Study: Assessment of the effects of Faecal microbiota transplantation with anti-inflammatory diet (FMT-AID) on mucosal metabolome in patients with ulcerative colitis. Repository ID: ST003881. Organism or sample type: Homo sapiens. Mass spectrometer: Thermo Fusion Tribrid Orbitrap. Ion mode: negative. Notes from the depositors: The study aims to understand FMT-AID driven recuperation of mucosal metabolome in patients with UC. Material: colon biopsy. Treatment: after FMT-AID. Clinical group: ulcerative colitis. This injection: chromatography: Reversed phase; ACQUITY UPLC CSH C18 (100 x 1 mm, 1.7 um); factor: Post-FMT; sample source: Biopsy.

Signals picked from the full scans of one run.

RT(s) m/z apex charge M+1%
44 387.092 1.6e5 - -
44 294.083 1.6e5 - -
44 146.050 1.6e5 - -
44 119.035 1.3e5 - -
44 266.088 1.2e5 - -
44 220.033 1.1e5 - -
44 187.038 1.1e5 - -
44 307.115 1.1e5 - -
44 223.980 1.1e5 - -
46 147.030 2.4e6 1 6
46 165.040 2.3e6 1 6
46 256.060 1.8e6 1 9
46 333.059 4.4e5 1 10
46 277.033 3.7e5 - -
46 185.022 3.7e5 - -
46 193.035 2.4e5 - -
46 392.060 2.3e5 - -
46 233.078 2.2e5 - -
46 101.024 2.0e5 - -
46 111.009 1.8e5 - -
46 214.997 1.4e5 - -
46 99.009 1.3e5 - -
46 85.029 1.3e5 - -
46 430.120 1.2e5 - -
46 187.019 1.2e5 - -
46 412.110 1.1e5 - -
46 247.057 1.1e5 - -
47 96.969 9.2e6 1 0
47 135.030 3.1e6 1 4
47 129.019 1.7e6 1 5
47 163.025 1.3e6 1 5
47 130.062 5.8e5 - -
47 267.072 5.0e5 1 10
47 406.076 4.9e5 1 13
47 203.067 4.7e5 - -
47 161.009 2.9e5 - -
47 103.004 2.9e5 - -
47 445.053 2.8e5 - -
47 166.039 2.8e5 - -
47 316.044 2.7e5 1 10
47 301.044 1.9e5 - -
47 260.089 1.7e5 - -
47 233.007 1.6e5 - -
47 377.086 1.6e5 - -
47 176.056 1.4e5 - -
47 278.088 1.4e5 - -
47 439.086 1.1e5 - -
47 160.842 1.1e5 - -
49 191.020 3.5e6 1 7
49 195.811 2.0e6 - -
49 209.030 1.8e6 1 6
49 199.805 1.2e6 - -
49 308.099 1.1e6 1 12
49 199.038 5.5e5 - -
49 318.060 4.6e5 - -
49 201.802 2.7e5 - -
49 368.059 2.1e5 - -
49 521.970 1.4e5 - -
49 586.046 1.2e5 - -
49 201.035 1.1e5 - -
49 162.839 1.1e5 - -
51 171.043 2.4e6 1 5
51 132.946 1.9e6 - -
51 80.975 1.8e6 - -
51 181.072 1.5e6 1 7
51 78.959 1.1e6 - -
51 142.975 7.5e5 - -
51 105.019 5.2e5 - -
51 132.012 3.3e5 - -
51 401.057 2.8e5 1 12
51 419.068 2.3e5 1 14
51 261.002 2.2e5 - -
51 383.047 2.1e5 1 12
51 209.067 1.9e5 - -
51 274.105 1.5e5 - -
51 382.031 1.4e5 - -
53 194.947 7.0e6 1 0
53 176.936 2.6e6 - -
53 307.007 1.1e6 1 6
53 387.010 6.5e5 1 7
53 469.060 3.4e5 1 13
53 451.050 3.3e5 1 13
53 100.933 1.9e5 - -
53 568.129 1.5e5 1 19
53 144.923 1.5e5 - -
53 413.033 1.3e5 - -
54 259.023 1.4e7 1 7
54 96.969 8.9e6 1 0
54 356.999 7.2e6 1 7
54 91.004 2.5e6 - -
54 292.924 2.1e6 - -
54 519.052 1.6e6 1 13
54 289.033 1.5e6 1 8
54 454.976 1.2e6 1 6
54 288.997 1.1e6 1 6
54 366.027 5.9e5 1 8
54 196.895 4.5e5 - -
54 253.050 4.1e5 - -
54 549.063 2.5e5 1 17
54 115.921 1.8e5 - -
